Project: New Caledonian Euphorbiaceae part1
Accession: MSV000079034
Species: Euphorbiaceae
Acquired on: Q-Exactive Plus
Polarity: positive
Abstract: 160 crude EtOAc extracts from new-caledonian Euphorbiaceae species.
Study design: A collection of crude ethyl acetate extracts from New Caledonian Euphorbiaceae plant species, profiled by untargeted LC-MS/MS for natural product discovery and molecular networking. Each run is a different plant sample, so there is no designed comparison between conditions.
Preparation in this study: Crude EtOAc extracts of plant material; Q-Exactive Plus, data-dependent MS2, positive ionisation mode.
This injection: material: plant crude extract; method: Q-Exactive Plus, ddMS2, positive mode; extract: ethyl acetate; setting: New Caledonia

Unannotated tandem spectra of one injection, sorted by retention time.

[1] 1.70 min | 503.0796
m 5-30% | 60.0258 / 70.9626 / 115.8566
s 30-100% | 321.9764 / 322.9833 / 503.0800

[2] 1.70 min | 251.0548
w 0-5% | 91.0577 / 119.0491 / 149.0598 / 153.0545 / 161.0592 / 162.0310 / 164.0453 / 173.0228 / 178.0579 / 181.0494 / 189.0541 / 218.0202 / 236.0316
m 5-30% | 147.0438 / 163.0389 / 175.0390 / 190.0257 / 192.0407 / 206.0529 / 208.0366 / 219.0289 / 223.0601 / 234.0474 / 251.0550
s 30-100% | 177.0545 / 191.0337 / 205.0494 / 233.0443

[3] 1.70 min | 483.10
w 0-5% | 176.0423 / 223.0613 / 224.0631 / 235.0516 / 247.0600 / 252.0582
m 5-30% | 155.0227 / 175.0389 / 191.0338 / 192.0372 / 195.0287 / 196.0320 / 197.0458 / 198.0481 / 205.0494 / 206.0527 / 219.0656 / 220.0687 / 233.0445 / 234.0477 / 236.0635 / 245.0441 / 246.0478 / 248.0630 / 263.0547 / 264.0580
s 30-100% | 153.0181 / 154.0215

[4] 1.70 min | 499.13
w 0-5% | 167.0339 / 196.0321 / 209.0442 / 215.0336 / 223.0236 / 252.0590 / 275.0548
m 5-30% | 69.0340 / 154.0215 / 175.0386 / 191.0335 / 193.0500 / 195.0288 / 197.0441 / 205.0490 / 207.0640 / 219.0649 / 221.0442 / 223.0601 / 233.0440 / 234.0483 / 235.0607 / 245.0444 / 247.0603 / 251.0547 / 264.0580
s 30-100% | 153.0181 / 263.0547

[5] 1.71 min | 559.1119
w 0-5% | 81.0656 / 153.0539 / 154.0224 / 205.0490 / 219.8255 / 229.7875 / 235.0601
m 5-30% | 191.0337 / 193.0492 / 195.0289 / 197.0444 / 219.0643 / 221.0439 / 223.0589 / 245.0443 / 247.0600 / 251.0546 / 275.0544
s 30-100% | 79.0217 / 153.0181 / 233.0441 / 263.0553

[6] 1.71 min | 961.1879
w 0-5% | 69.0341 / 154.0215 / 175.0386 / 193.0495 / 207.0648 / 215.0326 / 221.0443 / 234.0479 / 264.0579 / 281.0657 / 293.0651 / 311.0781
m 5-30% | 191.0337 / 195.0287 / 197.0443 / 205.0492 / 209.0444 / 219.0649 / 223.0600 / 233.0443 / 235.0601 / 245.0439 / 247.0601 / 251.0547 / 275.0547
s 30-100% | 153.0181 / 263.0547

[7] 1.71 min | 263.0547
m 5-30% | 55.0185 / 119.0492 / 147.0439 / 153.0545 / 161.0595 / 174.0305 / 178.0255 / 179.0700 / 180.0047 / 189.0545 / 192.0415 / 193.0493 / 196.0315 / 199.0384 / 202.0256 / 203.0332 / 207.0649 / 217.0494 / 220.0365 / 227.0339 / 230.0209 / 231.0264 / 235.0598 / 248.0313 / 263.0550
s 30-100% | 175.0388 / 195.0287 / 245.0441

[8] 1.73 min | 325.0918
m 5-30% | 85.0289 / 167.0703 / 173.0593 / 189.0544 / 191.0701 / 193.0495 / 205.0493 / 209.0444 / 212.0637 / 219.0650 / 221.0805 / 223.0600 / 229.0491 / 233.0807 / 237.0396 / 237.0756 / 247.0598 / 249.0750 / 257.0440 / 259.0598 / 261.0755 / 277.0704 / 289.0704 / 307.0816
s 30-100% | 195.0651 / 207.0651 / 211.0599 / 235.0599

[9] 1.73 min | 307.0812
m 5-30% | 145.0646 / 190.0620 / 191.0702 / 193.0496 / 205.0493 / 205.0858 / 209.0443 / 218.0568 / 223.0598 / 230.0563 / 231.0648 / 243.0648 / 246.0520 / 247.0598 / 257.0439 / 274.0463 / 277.0709 / 289.0701 / 307.0811
s 30-100% | 85.0289 / 173.0596 / 201.0545 / 207.0650 / 219.0650 / 229.0493 / 233.0806 / 235.0598 / 261.0756

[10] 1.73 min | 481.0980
w 0-5% | 69.0342 / 153.0545 / 154.0221 / 179.0333 / 207.0648 / 215.0339 / 219.0284 / 223.0244 / 234.0487 / 251.0538 / 275.0544
m 5-30% | 175.0390 / 191.0334 / 193.0493 / 195.0286 / 197.0441 / 205.0491 / 209.0440 / 219.0648 / 221.0443 / 223.0592 / 233.0441 / 235.0603 / 245.0437 / 247.0593 / 263.0547
s 30-100% | 153.0181 / 167.0337

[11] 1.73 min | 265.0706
w 0-5% | 55.0184 / 151.0750 / 165.0901 / 175.0746 / 176.0463 / 178.0626 / 189.0547 / 190.0622 / 191.0350 / 192.0737 / 193.0492 / 193.0859 / 222.0521 / 232.0363
m 5-30% | 133.0647 / 161.0595 / 162.0674 / 163.0752 / 177.0545 / 204.0415 / 206.0569 / 220.0686 / 248.0633 / 250.0469
s 30-100% | 191.0700 / 205.0494 / 219.0650 / 247.0598

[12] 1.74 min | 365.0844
s 30-100% | 64.9399 / 64.9433 / 203.0523 / 302.0898 / 365.0848
